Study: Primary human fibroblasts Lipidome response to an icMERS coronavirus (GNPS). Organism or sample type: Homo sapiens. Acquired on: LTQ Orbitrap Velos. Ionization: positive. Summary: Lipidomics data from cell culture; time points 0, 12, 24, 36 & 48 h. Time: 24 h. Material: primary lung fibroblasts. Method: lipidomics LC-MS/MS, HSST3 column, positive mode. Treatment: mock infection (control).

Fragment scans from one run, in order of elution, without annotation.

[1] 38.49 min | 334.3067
| m/z | rel. int. |
|---|---|
| 97.1046 | 11 |
| 99.0906 | 7 |
| 101.1169 | 15 |
| 111.1304 | 9 |
| 113.1116 | 11 |
| 115.1211 | 10 |
| 123.1010 | 11 |
| 149.1629 | 19 |
| 165.1418 | 10 |
| 167.1391 | 12 |
| 169.1371 | 22 |
| 171.1770 | 9 |
| 186.8689 | 9 |
| 201.1639 | 7 |
| 249.1407 | 9 |
| 257.2110 | 8 |
| 289.2379 | 8 |
| 292.2810 | 15 |
| 299.1421 | 19 |
| 306.2586 | 9 |
| 316.3175 | 100 |
| 317.2225 | 94 |

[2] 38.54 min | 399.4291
| m/z | rel. int. |
|---|---|
| 111.0618 | 5 |
| 129.1565 | 10 |
| 199.0629 | 11 |
| 231.1991 | 23 |
| 255.1562 | 57 |
| 267.1926 | 3 |
| 269.2731 | 4 |
| 273.2571 | 20 |
| 299.1819 | 100 |
| 300.1357 | 6 |
| 311.2186 | 6 |
| 325.4006 | 3 |
| 339.3499 | 5 |
| 340.3138 | 4 |
| 343.3521 | 6 |
| 353.4229 | 8 |
| 357.3640 | 4 |
| 367.2262 | 3 |
| 368.4396 | 3 |
| 369.4209 | 5 |
| 381.3712 | 82 |
| 382.3739 | 10 |

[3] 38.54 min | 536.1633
| m/z | rel. int. |
|---|---|
| 147.0652 | 3 |
| 149.0445 | 53 |
| 167.0549 | 14 |
| 221.0838 | 10 |
| 223.0629 | 10 |
| 225.0424 | 4 |
| 239.0944 | 6 |
| 281.0503 | 63 |
| 299.0609 | 100 |
| 326.9649 | 5 |
| 341.0167 | 9 |
| 344.9755 | 21 |
| 355.0694 | 3 |
| 359.0276 | 16 |
| 415.0354 | 45 |
| 417.8554 | 2 |
| 476.8697 | 3 |
| 503.1057 | 2 |

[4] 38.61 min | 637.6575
| m/z | rel. int. |
|---|---|
| 163.0746 | 5 |
| 177.1350 | 2 |
| 184.0722 | 11 |
| 209.0936 | 3 |
| 393.0853 | 18 |
| 430.2214 | 3 |
| 431.2248 | 4 |
| 469.1220 | 5 |
| 516.7286 | 3 |
| 525.1796 | 39 |
| 581.2403 | 100 |
| 592.5790 | 3 |
| 623.6825 | 3 |
| 635.9338 | 3 |

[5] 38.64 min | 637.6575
| m/z | rel. int. |
|---|---|
| 312.3423 | 23 |
| 326.3705 | 100 |
| 327.1106 | 4 |
| 581.3395 | 29 |
| 582.3802 | 3 |
| 619.5781 | 5 |
| 620.5042 | 2 |
| 629.0481 | 2 |

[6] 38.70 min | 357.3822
| m/z | rel. int. |
|---|---|
| 115.0392 | 5 |
| 133.0807 | 3 |
| 149.1101 | 3 |
| 212.1345 | 3 |
| 227.1320 | 5 |
| 245.1768 | 20 |
| 269.1890 | 4 |
| 273.3023 | 3 |
| 282.2968 | 5 |
| 283.2784 | 4 |
| 295.3076 | 3 |
| 296.9000 | 5 |
| 299.3367 | 3 |
| 301.3161 | 10 |
| 311.3611 | 5 |
| 312.3139 | 100 |
| 313.0272 | 4 |
| 326.9437 | 3 |
| 329.2581 | 7 |
| 338.4082 | 10 |
| 339.3351 | 33 |
| 340.2103 | 8 |

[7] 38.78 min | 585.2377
| m/z | rel. int. |
|---|---|
| 211.2021 | 21 |
| 340.1272 | 12 |
| 371.3781 | 4 |
| 475.4790 | 3 |
| 525.4064 | 2 |
| 527.3332 | 2 |
| 529.5135 | 3 |
| 566.6564 | 11 |
| 568.0579 | 100 |
| 568.7555 | 5 |

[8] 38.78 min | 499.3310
| m/z | rel. int. |
|---|---|
| 387.2069 | 13 |
| 443.2693 | 100 |
| 499.3317 | 16 |

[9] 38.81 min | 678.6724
| m/z | rel. int. |
|---|---|
| 121.0645 | 5 |
| 123.1177 | 3 |
| 131.0697 | 3 |
| 133.0852 | 32 |
| 140.0148 | 2 |
| 163.1097 | 3 |
| 165.0909 | 7 |
| 177.1110 | 3 |
| 181.1812 | 3 |
| 184.0726 | 100 |
| 185.0765 | 8 |
| 222.9409 | 2 |
| 247.2043 | 12 |
| 291.2306 | 24 |
| 323.2558 | 4 |
| 419.8380 | 2 |
| 467.7355 | 2 |
| 486.3209 | 2 |
| 526.7125 | 2 |
| 531.2923 | 2 |
| 542.3651 | 2 |
| 603.1448 | 3 |

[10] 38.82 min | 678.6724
| m/z | rel. int. |
|---|---|
| 175.1069 | 3 |
| 183.9837 | 8 |
| 284.1676 | 3 |
| 291.1421 | 4 |
| 312.3446 | 56 |
| 335.3285 | 3 |
| 367.4042 | 3 |
| 395.2439 | 2 |
| 405.3365 | 4 |
| 493.5919 | 2 |
| 593.4818 | 3 |
| 604.6793 | 3 |
| 618.5494 | 3 |
| 620.5822 | 9 |
| 621.7413 | 3 |
| 622.6824 | 5 |
| 633.4706 | 3 |
| 634.9396 | 3 |
| 643.5560 | 11 |
| 660.6481 | 26 |
| 661.5671 | 100 |
| 662.5007 | 24 |

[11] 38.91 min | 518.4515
| m/z | rel. int. |
|---|---|
| 264.2797 | 3 |
| 291.2011 | 4 |
| 363.4393 | 10 |
| 364.4398 | 4 |
| 389.3957 | 3 |
| 405.3801 | 15 |
| 406.3771 | 100 |
| 407.3044 | 3 |
| 460.5541 | 2 |
| 473.4302 | 7 |
| 483.3468 | 4 |
| 500.4268 | 11 |
| 501.4337 | 14 |
| 502.5103 | 3 |
| 503.5791 | 5 |

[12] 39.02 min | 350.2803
| m/z | rel. int. |
|---|---|
| 95.1038 | 7 |
| 99.1249 | 5 |
| 109.1153 | 5 |
| 111.0986 | 5 |
| 124.1549 | 6 |
| 148.9985 | 4 |
| 150.1290 | 5 |
| 163.1780 | 6 |
| 165.1767 | 6 |
| 168.1529 | 7 |
| 206.2150 | 4 |
| 252.3157 | 6 |
| 266.2756 | 6 |
| 279.2984 | 4 |
| 290.2042 | 17 |
| 291.0861 | 7 |
| 292.3239 | 6 |
| 294.3328 | 5 |
| 331.3761 | 16 |
| 332.2932 | 100 |
| 333.2788 | 35 |
| 334.0900 | 4 |

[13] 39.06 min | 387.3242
| m/z | rel. int. |
|---|---|
| 173.0891 | 9 |
| 201.1576 | 100 |
| 219.1285 | 10 |
| 243.1110 | 3 |
| 331.1671 | 8 |
| 369.3698 | 10 |

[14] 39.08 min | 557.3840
| m/z | rel. int. |
|---|---|
| 371.2565 | 12 |
| 403.4007 | 5 |
| 427.2350 | 6 |
| 437.0924 | 5 |
| 445.4245 | 8 |
| 475.7170 | 4 |
| 481.4817 | 7 |
| 483.5589 | 7 |
| 497.3156 | 14 |
| 498.4559 | 5 |
| 499.4056 | 13 |
| 500.6611 | 6 |
| 501.4385 | 100 |
| 513.6122 | 6 |
| 521.5764 | 8 |
| 525.6176 | 7 |
| 527.6791 | 6 |
| 528.6138 | 5 |
| 538.7691 | 35 |
| 539.5339 | 90 |
| 540.5347 | 49 |
| 548.9379 | 22 |

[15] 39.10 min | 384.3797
| m/z | rel. int. |
|---|---|
| 271.3259 | 3 |
| 312.3610 | 3 |
| 314.3361 | 2 |
| 323.3391 | 100 |
| 324.3763 | 8 |
| 325.3799 | 2 |
| 328.3499 | 3 |
| 337.4061 | 2 |
| 338.3763 | 16 |
| 342.3665 | 3 |
| 349.3751 | 3 |
| 352.4184 | 2 |
| 354.3146 | 3 |
| 356.3245 | 3 |
| 366.3961 | 54 |
| 367.3192 | 31 |

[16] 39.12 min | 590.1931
| m/z | rel. int. |
|---|---|
| 335.3148 | 2 |
| 379.2807 | 2 |
| 502.5169 | 2 |
| 505.3560 | 3 |
| 516.3739 | 3 |
| 529.6196 | 5 |
| 530.5750 | 5 |
| 531.5546 | 6 |
| 532.5414 | 5 |
| 544.4344 | 3 |
| 546.4024 | 3 |
| 547.5961 | 2 |
| 555.3988 | 4 |
| 557.5722 | 4 |
| 571.6087 | 21 |
| 572.5048 | 39 |
| 573.4437 | 100 |
| 580.9904 | 3 |
| 583.6096 | 2 |

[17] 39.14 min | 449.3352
| m/z | rel. int. |
|---|---|
| 109.0916 | 3 |
| 123.1355 | 4 |
| 133.0003 | 4 |
| 147.0690 | 5 |
| 151.1087 | 4 |
| 165.0615 | 26 |
| 183.0458 | 15 |
| 337.3032 | 4 |
| 347.2818 | 3 |
| 351.3883 | 5 |
| 375.3228 | 5 |
| 389.2997 | 8 |
| 391.4548 | 8 |
| 393.3423 | 11 |
| 403.4950 | 5 |
| 413.4239 | 14 |
| 417.3976 | 5 |
| 421.4256 | 4 |
| 430.7009 | 5 |
| 431.4239 | 100 |
| 432.3902 | 13 |
| 433.2442 | 4 |

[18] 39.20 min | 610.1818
| m/z | rel. int. |
|---|---|
| 149.0445 | 16 |
| 167.0549 | 5 |
| 221.0838 | 26 |
| 225.0425 | 3 |
| 239.0943 | 15 |
| 266.9984 | 4 |
| 281.0504 | 12 |
| 285.0089 | 27 |
| 299.0610 | 21 |
| 344.9757 | 5 |
| 355.0691 | 100 |
| 400.9836 | 11 |
| 415.0353 | 9 |
| 418.9942 | 7 |
| 489.0547 | 2 |

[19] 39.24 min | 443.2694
| m/z | rel. int. |
|---|---|
| 324.3627 | 2 |
| 331.1705 | 3 |
| 356.3840 | 2 |
| 385.2576 | 3 |
| 387.2040 | 100 |
| 388.1515 | 4 |
| 425.3916 | 13 |
| 426.3787 | 3 |

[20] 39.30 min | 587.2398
| m/z | rel. int. |
|---|---|
| 211.2225 | 16 |
| 213.2171 | 5 |
| 340.1258 | 3 |
| 341.0867 | 3 |
| 342.1605 | 11 |
| 475.3785 | 2 |
| 500.4050 | 3 |
| 513.5255 | 4 |
| 526.5032 | 2 |
| 527.4252 | 7 |
| 529.5490 | 2 |
| 531.4263 | 3 |
| 551.6473 | 4 |
| 568.5966 | 10 |
| 570.0745 | 100 |
| 570.9568 | 5 |

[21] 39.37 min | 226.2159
| m/z | rel. int. |
|---|---|
| 72.0744 | 3 |
| 122.1462 | 5 |
| 123.0915 | 2 |
| 127.1266 | 3 |
| 128.1674 | 2 |
| 166.1293 | 47 |
| 167.2025 | 100 |
| 168.1101 | 7 |
| 184.1239 | 3 |
| 185.1099 | 2 |
| 190.2179 | 2 |
| 198.1856 | 4 |
| 208.2565 | 31 |
| 210.0399 | 3 |

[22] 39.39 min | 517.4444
| m/z | rel. int. |
|---|---|
| 251.3039 | 3 |
| 363.3376 | 18 |
| 405.3859 | 100 |
| 406.3723 | 6 |
| 445.4852 | 6 |
| 461.3534 | 3 |
| 499.4445 | 11 |
| 500.4865 | 3 |
| 502.5275 | 14 |

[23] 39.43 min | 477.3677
| m/z | rel. int. |
|---|---|
| 165.1228 | 4 |
| 209.2575 | 6 |
| 268.3042 | 9 |
| 281.2066 | 3 |
| 323.3152 | 3 |
| 349.3687 | 3 |
| 357.2695 | 4 |
| 403.3911 | 3 |
| 417.2642 | 10 |
| 418.3528 | 3 |
| 419.3185 | 11 |
| 420.3218 | 3 |
| 421.3356 | 9 |
| 431.4679 | 4 |
| 433.5295 | 7 |
| 435.4920 | 4 |
| 441.4717 | 8 |
| 442.4818 | 3 |
| 445.5413 | 5 |
| 458.4563 | 17 |
| 459.4619 | 100 |
| 460.4123 | 30 |

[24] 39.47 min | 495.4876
| m/z | rel. int. |
|---|---|
| 137.0914 | 4 |
| 227.2048 | 4 |
| 309.3497 | 28 |
| 323.2627 | 4 |
| 325.2969 | 4 |
| 365.0334 | 7 |
| 383.4370 | 4 |
| 407.4944 | 4 |
| 419.3971 | 4 |
| 421.3178 | 7 |
| 435.3879 | 29 |
| 436.3498 | 10 |
| 437.3891 | 10 |
| 439.3072 | 10 |
| 440.3105 | 6 |
| 449.4827 | 6 |
| 450.5440 | 4 |
| 459.4496 | 8 |
| 463.5202 | 5 |
| 467.4035 | 5 |
| 477.4448 | 100 |
| 478.4204 | 27 |

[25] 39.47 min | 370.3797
| m/z | rel. int. |
|---|---|
| 95.0851 | 3 |
| 97.1012 | 3 |
| 102.0916 | 2 |
| 106.0861 | 2 |
| 111.1169 | 3 |
| 114.0914 | 3 |
| 118.0861 | 3 |
| 128.1058 | 2 |
| 142.1219 | 6 |
| 217.8916 | 2 |
| 221.1981 | 2 |
| 282.3134 | 4 |
| 290.2027 | 2 |
| 300.3271 | 5 |
| 314.1864 | 5 |
| 324.3598 | 8 |
| 325.3271 | 3 |
| 326.3417 | 5 |
| 328.0804 | 10 |
| 340.3568 | 8 |
| 342.3712 | 14 |
| 352.3567 | 100 |

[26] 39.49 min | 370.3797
| m/z | rel. int. |
|---|---|
| 312.2805 | 3 |
| 314.3392 | 3 |
| 328.3878 | 5 |
| 334.3940 | 3 |
| 340.4032 | 4 |
| 352.3862 | 100 |
| 353.3508 | 14 |
| 355.1488 | 8 |

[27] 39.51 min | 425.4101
| m/z | rel. int. |
|---|---|
| 123.0666 | 6 |
| 141.0769 | 6 |
| 255.2936 | 5 |
| 267.2697 | 4 |
| 295.2676 | 6 |
| 299.2289 | 5 |
| 311.2845 | 4 |
| 313.0404 | 4 |
| 323.3168 | 6 |
| 327.4066 | 7 |
| 351.3211 | 8 |
| 365.3002 | 24 |
| 366.2217 | 12 |
| 367.2030 | 9 |
| 368.4302 | 5 |
| 369.3259 | 10 |
| 379.3721 | 7 |
| 389.4386 | 13 |
| 394.4651 | 4 |
| 397.4057 | 7 |
| 407.3118 | 100 |
| 408.3961 | 22 |

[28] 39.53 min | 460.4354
| m/z | rel. int. |
|---|---|
| 111.1230 | 4 |
| 113.0315 | 19 |
| 124.9431 | 6 |
| 127.1410 | 4 |
| 131.0298 | 100 |
| 169.1696 | 4 |
| 191.1807 | 7 |
| 295.1696 | 4 |
| 339.4148 | 7 |
| 343.4184 | 6 |
| 359.4262 | 8 |
| 375.2534 | 4 |
| 377.3869 | 8 |
| 383.3854 | 7 |
| 384.2737 | 4 |
| 400.2818 | 9 |
| 403.3032 | 5 |
| 404.3463 | 12 |
| 415.3145 | 6 |
| 425.2597 | 7 |
| 442.4270 | 34 |
| 443.3240 | 33 |

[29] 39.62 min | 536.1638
| m/z | rel. int. |
|---|---|
| 147.0652 | 3 |
| 149.0444 | 52 |
| 167.0549 | 14 |
| 221.0837 | 11 |
| 223.0629 | 10 |
| 225.0423 | 3 |
| 239.0943 | 7 |
| 281.0503 | 63 |
| 299.0608 | 100 |
| 326.9649 | 5 |
| 341.0167 | 10 |
| 344.9755 | 19 |
| 355.0693 | 2 |
| 359.0274 | 16 |
| 415.0352 | 43 |
| 417.8556 | 4 |
| 476.8694 | 4 |
| 503.1060 | 3 |

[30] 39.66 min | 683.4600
| m/z | rel. int. |
|---|---|
| 351.3697 | 7 |
| 355.2404 | 7 |
| 427.3524 | 7 |
| 429.2775 | 24 |
| 502.7557 | 12 |
| 503.7237 | 7 |
| 552.7268 | 25 |
| 553.4910 | 9 |
| 563.6088 | 11 |
| 585.6027 | 10 |
| 607.6373 | 8 |
| 608.6877 | 5 |
| 622.8252 | 5 |
| 623.5226 | 16 |
| 624.5710 | 100 |
| 625.5978 | 13 |
| 647.5233 | 8 |
| 651.4334 | 13 |
| 653.7457 | 5 |
| 664.6111 | 14 |
| 665.7067 | 41 |
| 666.4416 | 53 |

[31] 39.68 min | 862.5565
| m/z | rel. int. |
|---|---|
| 461.3235 | 23 |
| 509.3050 | 19 |
| 605.5348 | 15 |
| 655.5864 | 20 |
| 677.6808 | 36 |
| 693.7454 | 14 |
| 696.3734 | 28 |
| 742.6825 | 13 |
| 763.8441 | 14 |
| 775.7365 | 66 |
| 777.6271 | 30 |
| 799.4711 | 14 |
| 802.7244 | 48 |
| 803.6699 | 64 |
| 804.7244 | 20 |
| 818.5665 | 18 |
| 819.6315 | 13 |
| 827.6299 | 15 |
| 830.7372 | 12 |
| 844.1351 | 12 |
| 844.8256 | 100 |
| 845.8785 | 57 |

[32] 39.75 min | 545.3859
| m/z | rel. int. |
|---|---|
| 307.1543 | 4 |
| 385.2928 | 4 |
| 414.3757 | 5 |
| 415.2483 | 8 |
| 433.4106 | 4 |
| 443.4914 | 5 |
| 461.5355 | 7 |
| 471.2823 | 29 |
| 485.2244 | 17 |
| 486.3813 | 5 |
| 487.3502 | 9 |
| 488.3814 | 10 |
| 489.3542 | 50 |
| 499.4942 | 4 |
| 500.3931 | 30 |
| 501.7104 | 5 |
| 509.5146 | 11 |
| 510.4531 | 5 |
| 526.5842 | 16 |
| 527.4886 | 100 |
| 528.3066 | 19 |
| 536.7360 | 4 |

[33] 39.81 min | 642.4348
| m/z | rel. int. |
|---|---|
| 284.3513 | 5 |
| 413.4124 | 6 |
| 501.3855 | 11 |
| 519.3937 | 32 |
| 584.5449 | 2 |
| 607.5336 | 4 |
| 624.4607 | 11 |
| 625.5021 | 100 |

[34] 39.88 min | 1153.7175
| m/z | rel. int. |
|---|---|
| 506.6708 | 25 |
| 750.1144 | 23 |
| 763.4047 | 24 |
| 767.6897 | 42 |
| 845.7882 | 35 |
| 846.7606 | 36 |
| 860.9456 | 26 |
| 990.7402 | 30 |
| 991.6315 | 29 |
| 995.2100 | 50 |
| 1037.0472 | 25 |
| 1042.2113 | 47 |
| 1043.7850 | 55 |
| 1055.7228 | 37 |
| 1078.8488 | 48 |
| 1082.7080 | 42 |
| 1090.6476 | 60 |
| 1110.0984 | 26 |
| 1117.9215 | 38 |
| 1124.2944 | 26 |
| 1135.9497 | 62 |
| 1138.3856 | 100 |

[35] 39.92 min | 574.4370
| m/z | rel. int. |
|---|---|
| 308.2813 | 14 |
| 319.1780 | 14 |
| 419.4759 | 8 |
| 443.3745 | 8 |
| 461.5411 | 16 |
| 462.4748 | 17 |
| 487.4204 | 71 |
| 489.0848 | 12 |
| 514.4413 | 9 |
| 515.5333 | 12 |
| 516.4692 | 14 |
| 518.4557 | 10 |
| 528.9727 | 8 |
| 530.4086 | 10 |
| 537.6913 | 21 |
| 538.6439 | 8 |
| 539.3852 | 14 |
| 542.5783 | 29 |
| 555.6400 | 34 |
| 556.5330 | 100 |
| 557.3896 | 44 |
| 565.8999 | 9 |

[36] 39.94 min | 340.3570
| m/z | rel. int. |
|---|---|
| 209.1744 | 2 |
| 266.3313 | 2 |
| 268.2544 | 10 |
| 280.3362 | 14 |
| 281.2899 | 2 |
| 282.2912 | 2 |
| 284.3140 | 100 |
| 296.3635 | 17 |
| 298.3315 | 5 |
| 304.3633 | 5 |
| 311.3613 | 21 |
| 322.3019 | 19 |
| 323.3080 | 35 |

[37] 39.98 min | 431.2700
| m/z | rel. int. |
|---|---|
| 98.9840 | 47 |
| 208.9525 | 10 |
| 210.9494 | 5 |
| 311.2942 | 3 |
| 319.1446 | 24 |
| 343.0144 | 2 |
| 361.0256 | 4 |
| 375.2069 | 100 |
| 431.2697 | 9 |

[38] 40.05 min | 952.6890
| m/z | rel. int. |
|---|---|
| 227.1706 | 66 |
| 255.2091 | 100 |
| 487.3273 | 3 |
| 515.4095 | 3 |
| 934.8370 | 3 |
| 935.7531 | 15 |

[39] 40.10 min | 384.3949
| m/z | rel. int. |
|---|---|
| 90.0547 | 3 |
| 106.8956 | 2 |
| 155.1176 | 5 |
| 323.3296 | 100 |
| 349.2900 | 2 |
| 366.3724 | 11 |

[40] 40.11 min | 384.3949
| m/z | rel. int. |
|---|---|
| 298.3083 | 2 |
| 310.3761 | 4 |
| 323.3968 | 100 |
| 324.3406 | 5 |
| 349.3105 | 2 |
| 367.3808 | 43 |
| 368.0043 | 3 |

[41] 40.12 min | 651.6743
| m/z | rel. int. |
|---|---|
| 106.9003 | 6 |
| 170.1431 | 7 |
| 184.0728 | 31 |
| 248.2562 | 6 |
| 289.8088 | 7 |
| 326.3411 | 100 |
| 437.3891 | 6 |
| 539.2522 | 47 |
| 595.3172 | 26 |
| 609.3835 | 6 |

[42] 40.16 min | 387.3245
| m/z | rel. int. |
|---|---|
| 173.0862 | 10 |
| 201.1473 | 100 |
| 217.1623 | 4 |
| 219.0865 | 10 |
| 243.1809 | 8 |
| 331.1672 | 3 |
| 369.3220 | 7 |
| 370.4203 | 3 |

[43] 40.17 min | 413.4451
| m/z | rel. int. |
|---|---|
| 129.0563 | 7 |
| 203.2614 | 5 |
| 245.2370 | 9 |
| 255.2547 | 13 |
| 269.2888 | 18 |
| 273.2255 | 11 |
| 295.3693 | 6 |
| 301.1408 | 54 |
| 302.1558 | 9 |
| 313.2515 | 8 |
| 324.6739 | 8 |
| 325.3256 | 9 |
| 337.4044 | 6 |
| 339.3030 | 8 |
| 352.3938 | 6 |
| 353.4218 | 25 |
| 355.3811 | 10 |
| 357.4120 | 13 |
| 366.4044 | 57 |
| 395.4011 | 100 |
| 396.3339 | 20 |
| 397.2418 | 6 |

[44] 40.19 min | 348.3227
| m/z | rel. int. |
|---|---|
| 99.1324 | 10 |
| 138.0665 | 14 |
| 165.1670 | 5 |
| 178.1870 | 6 |
| 187.1567 | 15 |
| 203.1055 | 6 |
| 223.2484 | 5 |
| 225.1109 | 10 |
| 266.3193 | 13 |
| 271.1764 | 11 |
| 274.2385 | 13 |
| 278.2983 | 10 |
| 285.2695 | 6 |
| 288.3193 | 6 |
| 290.2912 | 5 |
| 292.3236 | 5 |
| 302.1851 | 6 |
| 303.2178 | 8 |
| 304.2683 | 5 |
| 313.3354 | 38 |
| 330.3125 | 100 |
| 331.2314 | 87 |

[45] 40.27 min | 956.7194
| m/z | rel. int. |
|---|---|
| 227.1870 | 64 |
| 228.1077 | 2 |
| 255.2326 | 100 |
| 271.2860 | 3 |
| 299.3422 | 5 |
| 359.3257 | 4 |
| 387.3517 | 6 |
| 939.8356 | 8 |

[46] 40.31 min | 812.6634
| m/z | rel. int. |
|---|---|
| 208.0249 | 12 |
| 326.3436 | 40 |
| 375.2182 | 5 |
| 431.3533 | 12 |
| 487.3482 | 100 |
| 488.3129 | 3 |
| 605.7207 | 10 |
| 627.6075 | 23 |
| 714.6057 | 6 |
| 725.5615 | 11 |
| 752.5060 | 2 |
| 753.6270 | 2 |
| 794.7435 | 5 |
| 795.6791 | 3 |

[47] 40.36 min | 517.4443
| m/z | rel. int. |
|---|---|
| 251.2574 | 2 |
| 363.3500 | 18 |
| 405.3760 | 100 |
| 406.0996 | 6 |
| 445.5275 | 5 |
| 499.5232 | 3 |
| 502.4892 | 13 |

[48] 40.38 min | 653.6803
| m/z | rel. int. |
|---|---|
| 227.1778 | 3 |
| 255.1646 | 8 |
| 283.2776 | 4 |
| 326.3193 | 49 |
| 327.3478 | 100 |
| 328.3454 | 56 |
| 593.4632 | 2 |
| 595.4306 | 2 |
| 621.6115 | 5 |
| 635.6544 | 4 |
| 636.4548 | 4 |

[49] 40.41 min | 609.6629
| m/z | rel. int. |
|---|---|
| 149.0443 | 25 |
| 167.0550 | 4 |
| 221.0835 | 32 |
| 225.0420 | 2 |
| 239.0938 | 19 |
| 266.9987 | 5 |
| 281.0500 | 16 |
| 285.0087 | 45 |
| 296.3297 | 3 |
| 299.0607 | 26 |
| 339.0380 | 2 |
| 344.9754 | 8 |
| 355.0687 | 100 |
| 371.0443 | 2 |
| 400.9832 | 13 |
| 415.0354 | 9 |
| 417.4200 | 7 |
| 418.9943 | 9 |
| 553.3049 | 5 |
| 609.6695 | 12 |

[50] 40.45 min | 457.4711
| m/z | rel. int. |
|---|---|
| 195.1761 | 7 |
| 229.2654 | 12 |
| 251.1410 | 5 |
| 267.0300 | 6 |
| 271.2436 | 18 |
| 317.3847 | 6 |
| 325.2954 | 7 |
| 341.3997 | 6 |
| 359.3704 | 6 |
| 369.2177 | 10 |
| 372.0395 | 7 |
| 373.2621 | 7 |
| 397.3521 | 18 |
| 399.3429 | 13 |
| 401.2471 | 78 |
| 402.3948 | 16 |
| 413.4195 | 10 |
| 422.4123 | 7 |
| 425.3658 | 8 |
| 429.4189 | 7 |
| 439.4008 | 100 |
| 440.4718 | 42 |

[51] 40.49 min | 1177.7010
| m/z | rel. int. |
|---|---|
| 723.5569 | 2 |
| 724.5580 | 3 |
| 884.6055 | 15 |
| 885.6077 | 43 |
| 886.6100 | 100 |
| 1133.7163 | 10 |
| 1159.6923 | 4 |
| 1177.7047 | 8 |

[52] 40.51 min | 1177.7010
| m/z | rel. int. |
|---|---|
| 884.7080 | 14 |
| 885.7122 | 42 |
| 886.7057 | 100 |
| 1159.8961 | 6 |

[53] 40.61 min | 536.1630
| m/z | rel. int. |
|---|---|
| 104.1068 | 4 |
| 147.0653 | 4 |
| 149.0445 | 52 |
| 167.0549 | 13 |
| 184.0725 | 2 |
| 221.0838 | 11 |
| 223.0629 | 9 |
| 225.0424 | 4 |
| 239.0942 | 7 |
| 281.0504 | 63 |
| 299.0609 | 100 |
| 326.9643 | 5 |
| 341.0168 | 10 |
| 344.9754 | 20 |
| 355.0692 | 2 |
| 359.0274 | 16 |
| 415.0354 | 43 |
| 417.8564 | 5 |
| 476.8700 | 7 |
| 503.1057 | 3 |

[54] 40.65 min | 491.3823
| m/z | rel. int. |
|---|---|
| 123.1410 | 4 |
| 277.2708 | 2 |
| 321.3104 | 2 |
| 335.3522 | 2 |
| 347.3733 | 4 |
| 365.3701 | 3 |
| 378.3855 | 5 |
| 403.2439 | 5 |
| 415.4406 | 3 |
| 431.4606 | 11 |
| 433.5239 | 25 |
| 434.4183 | 10 |
| 435.3058 | 16 |
| 444.4998 | 3 |
| 445.5292 | 4 |
| 449.4989 | 4 |
| 455.5070 | 8 |
| 459.5495 | 5 |
| 463.5487 | 3 |
| 473.5105 | 100 |
| 474.5259 | 16 |
| 482.9141 | 4 |

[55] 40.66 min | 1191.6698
| m/z | rel. int. |
|---|---|
| 158.9959 | 3 |
| 170.9957 | 6 |
| 201.0065 | 2 |
| 219.0168 | 2 |
| 261.0270 | 100 |
| 279.0377 | 30 |
| 321.0480 | 12 |
| 380.2461 | 13 |
| 392.2445 | 4 |
| 394.2617 | 4 |
| 434.2551 | 2 |
| 452.2682 | 2 |
| 542.2982 | 55 |
| 558.4523 | 2 |
| 884.6027 | 42 |
| 900.5769 | 83 |
| 1147.6870 | 9 |
| 1173.6604 | 2 |
| 1191.6732 | 10 |

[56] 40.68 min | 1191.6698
| m/z | rel. int. |
|---|---|
| 542.3678 | 17 |
| 662.4367 | 2 |
| 762.7465 | 2 |
| 780.6577 | 5 |
| 882.7286 | 3 |
| 884.7476 | 26 |
| 900.7144 | 100 |
| 901.4534 | 4 |
| 1173.8085 | 11 |

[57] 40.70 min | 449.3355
| m/z | rel. int. |
|---|---|
| 123.0501 | 4 |
| 151.1736 | 4 |
| 165.1339 | 3 |
| 193.1826 | 3 |
| 207.1874 | 3 |
| 277.2527 | 3 |
| 295.3195 | 3 |
| 307.3221 | 4 |
| 323.2941 | 3 |
| 349.2992 | 3 |
| 351.3802 | 3 |
| 365.3352 | 4 |
| 375.3632 | 3 |
| 379.3275 | 4 |
| 389.4104 | 10 |
| 391.3439 | 15 |
| 393.2982 | 16 |
| 413.2562 | 9 |
| 417.4232 | 9 |
| 431.4177 | 100 |
| 432.3641 | 10 |
| 433.2602 | 8 |

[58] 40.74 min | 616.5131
| m/z | rel. int. |
|---|---|
| 141.1202 | 14 |
| 359.1915 | 10 |
| 361.1187 | 10 |
| 475.3867 | 21 |
| 476.3981 | 37 |
| 486.3221 | 12 |
| 503.6998 | 11 |
| 531.1687 | 11 |
| 535.2455 | 9 |
| 540.5861 | 11 |
| 556.4555 | 28 |
| 557.5764 | 16 |
| 558.5397 | 86 |
| 560.4818 | 13 |
| 570.7114 | 10 |
| 580.6535 | 15 |
| 581.4158 | 25 |
| 584.5626 | 13 |
| 597.8450 | 33 |
| 598.5757 | 100 |
| 599.4720 | 90 |
| 607.5479 | 46 |

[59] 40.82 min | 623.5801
| m/z | rel. int. |
|---|---|
| 157.1049 | 2 |
| 228.2391 | 3 |
| 269.3271 | 4 |
| 285.1703 | 3 |
| 286.2416 | 100 |
| 337.3110 | 54 |
| 339.3206 | 47 |
| 340.0401 | 4 |
| 493.5504 | 2 |
| 511.4588 | 3 |
| 535.3318 | 3 |
| 537.4971 | 2 |
| 538.6273 | 2 |
| 547.5811 | 49 |
| 548.2277 | 2 |
| 563.3795 | 4 |
| 565.5737 | 3 |
| 567.3704 | 12 |
| 587.7217 | 4 |
| 605.5733 | 25 |
| 606.5857 | 10 |
| 614.7192 | 2 |

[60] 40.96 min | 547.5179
| m/z | rel. int. |
|---|---|
| 210.1734 | 100 |
| 227.2055 | 33 |
| 341.3969 | 3 |
| 512.6196 | 3 |
| 513.5602 | 2 |
| 529.5472 | 12 |
| 530.5480 | 86 |
| 531.1725 | 3 |
